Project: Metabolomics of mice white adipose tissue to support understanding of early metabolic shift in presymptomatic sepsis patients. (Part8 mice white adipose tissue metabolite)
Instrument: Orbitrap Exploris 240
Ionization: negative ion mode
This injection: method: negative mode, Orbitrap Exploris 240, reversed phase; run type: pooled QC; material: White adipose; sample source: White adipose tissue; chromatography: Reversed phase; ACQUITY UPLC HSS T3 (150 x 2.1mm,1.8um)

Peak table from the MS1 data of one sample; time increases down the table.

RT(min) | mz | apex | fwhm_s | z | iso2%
11.10 | 171.947 | 3.5e4 | 10 | - | -
11.10 | 285.853 | 3.3e4 | 13 | - | -
11.12 | 223.901 | 1.2e5 | 14 | - | -
11.12 | 219.951 | 1.1e5 | 16 | - | -
11.12 | 384.874 | 5.2e4 | 45 | - | -
11.12 | 156.895 | 4.0e4 | 38 | - | -
11.12 | 251.915 | 3.9e4 | 28 | - | -
11.12 | 355.849 | 3.6e4 | 8 | - | -
11.12 | 221.843 | 3.4e4 | 14 | - | -
11.12 | 294.880 | 3.4e4 | 11 | - | -
11.14 | 224.908 | 4.4e4 | 47 | - | -
11.14 | 488.808 | 3.2e4 | 6 | - | -
11.14 | 166.994 | 3.1e4 | 16 | - | -
11.15 | 257.920 | 5.1e4 | 83 | - | -
11.15 | 616.769 | 3.8e4 | 8 | - | -
11.15 | 328.890 | 3.5e4 | 9 | - | -
11.15 | 452.923 | 3.4e4 | 3 | - | -
11.15 | 790.696 | 3.2e4 | 16 | - | -
11.16 | 297.925 | 3.9e4 | 21 | - | -
11.17 | 462.878 | 6.7e4 | 12 | - | -
11.17 | 206.855 | 4.0e4 | 28 | - | -
11.17 | 155.897 | 3.9e4 | 17 | - | -
11.17 | 398.887 | 3.1e4 | 12 | - | -
11.18 | 219.951 | 9.9e4 | 4 | - | -
11.18 | 175.962 | 5.7e4 | 30 | - | -
11.18 | 325.907 | 3.5e4 | 9 | - | -
11.18 | 591.762 | 3.4e4 | 10 | - | -
11.19 | 262.858 | 4.1e4 | 22 | - | -
11.20 | 654.806 | 4.5e4 | 71 | - | -
11.20 | 318.891 | 3.8e4 | 8 | - | -
11.21 | 100.953 | 3.6e4 | 37 | - | -
11.21 | 418.846 | 3.3e4 | 4 | - | -
11.21 | 187.097 | 3.3e4 | 10 | - | -
11.21 | 687.756 | 3.2e4 | 5 | - | -
11.22 | 576.862 | 4.0e4 | 54 | - | -
11.24 | 219.951 | 9.8e4 | 3 | - | -
11.24 | 669.749 | 5.0e4 | 99 | - | -
11.24 | 101.981 | 3.6e4 | 9 | - | -
11.24 | 365.884 | 3.5e4 | 11 | - | -
11.24 | 522.777 | 3.3e4 | 20 | - | -
11.25 | 102.934 | 8.9e4 | 13 | - | -
11.25 | 403.849 | 4.0e4 | 7 | - | -
11.26 | 451.808 | 3.7e4 | 36 | - | -
11.28 | 219.951 | 1.0e5 | 9 | - | -
11.28 | 624.707 | 3.4e4 | 18 | - | -
11.28 | 394.818 | 3.3e4 | 7 | - | -
11.29 | 327.906 | 3.6e4 | 5 | - | -
11.30 | 594.838 | 3.8e4 | 3 | - | -
11.30 | 365.884 | 3.7e4 | 6 | - | -
11.30 | 616.768 | 3.7e4 | 14 | - | -
11.30 | 312.837 | 3.4e4 | 10 | - | -
11.30 | 248.922 | 3.4e4 | 23 | - | -
11.30 | 178.904 | 3.3e4 | 21 | - | -
11.31 | 256.868 | 4.3e4 | 23 | - | -
11.32 | 130.984 | 4.3e4 | 7 | - | -
11.32 | 468.816 | 3.7e4 | 16 | - | -
11.32 | 372.901 | 3.5e4 | 9 | - | -
11.32 | 141.936 | 3.3e4 | 5 | - | -
11.32 | 181.907 | 3.1e4 | 7 | - | -
11.34 | 348.839 | 4.5e4 | 26 | - | -
11.34 | 414.851 | 3.7e4 | 20 | - | -
11.36 | 228.897 | 3.9e4 | 15 | - | -
11.36 | 276.896 | 3.4e4 | 32 | - | -
11.37 | 860.677 | 4.1e4 | 11 | - | -
11.37 | 678.796 | 3.7e4 | 6 | - | -
11.37 | 187.873 | 3.4e4 | 9 | - | -
11.38 | 390.873 | 4.7e4 | 68 | - | -
11.38 | 493.819 | 3.2e4 | 5 | - | -
11.39 | 102.934 | 1.0e5 | 10 | - | -
11.39 | 538.801 | 4.4e4 | 24 | - | -
11.39 | 131.944 | 4.2e4 | 23 | - | -
11.39 | 192.890 | 3.5e4 | 14 | - | -
11.39 | 426.104 | 3.4e4 | 8 | - | -
11.39 | 256.921 | 3.4e4 | 12 | - | -
11.40 | 330.899 | 3.7e4 | 38 | - | -
11.40 | 602.765 | 3.7e4 | 10 | - | -
11.40 | 147.935 | 3.6e4 | 4 | - | -
11.40 | 157.863 | 3.5e4 | 24 | - | -
11.40 | 756.740 | 3.4e4 | 24 | - | -
11.41 | 380.922 | 5.2e4 | 28 | - | -
11.41 | 133.904 | 4.0e4 | 36 | - | -
11.41 | 790.695 | 3.9e4 | 9 | - | -
11.42 | 246.908 | 3.6e4 | 4 | - | -
11.42 | 328.891 | 3.5e4 | 5 | - | -
11.42 | 550.799 | 3.5e4 | 18 | - | -
11.43 | 312.837 | 4.8e4 | 5 | - | -
11.43 | 515.823 | 4.8e4 | 93 | - | -
11.43 | 86.947 | 3.3e4 | 5 | - | -
11.43 | 142.929 | 3.1e4 | 7 | - | -
11.44 | 127.942 | 4.9e4 | 30 | - | -
11.44 | 176.949 | 3.7e4 | 20 | - | -
11.44 | 173.876 | 3.3e4 | 11 | - | -
11.45 | 102.934 | 7.4e4 | 5 | - | -
11.45 | 147.942 | 3.5e4 | 39 | - | -
11.45 | 306.908 | 3.3e4 | 27 | - | -
11.47 | 305.861 | 5.0e4 | 211 | - | -
11.47 | 355.849 | 3.4e4 | 9 | - | -
11.50 | 557.871 | 3.7e4 | 14 | - | -
11.51 | 118.993 | 4.3e4 | 4 | - | -
11.51 | 530.793 | 4.0e4 | 7 | - | -
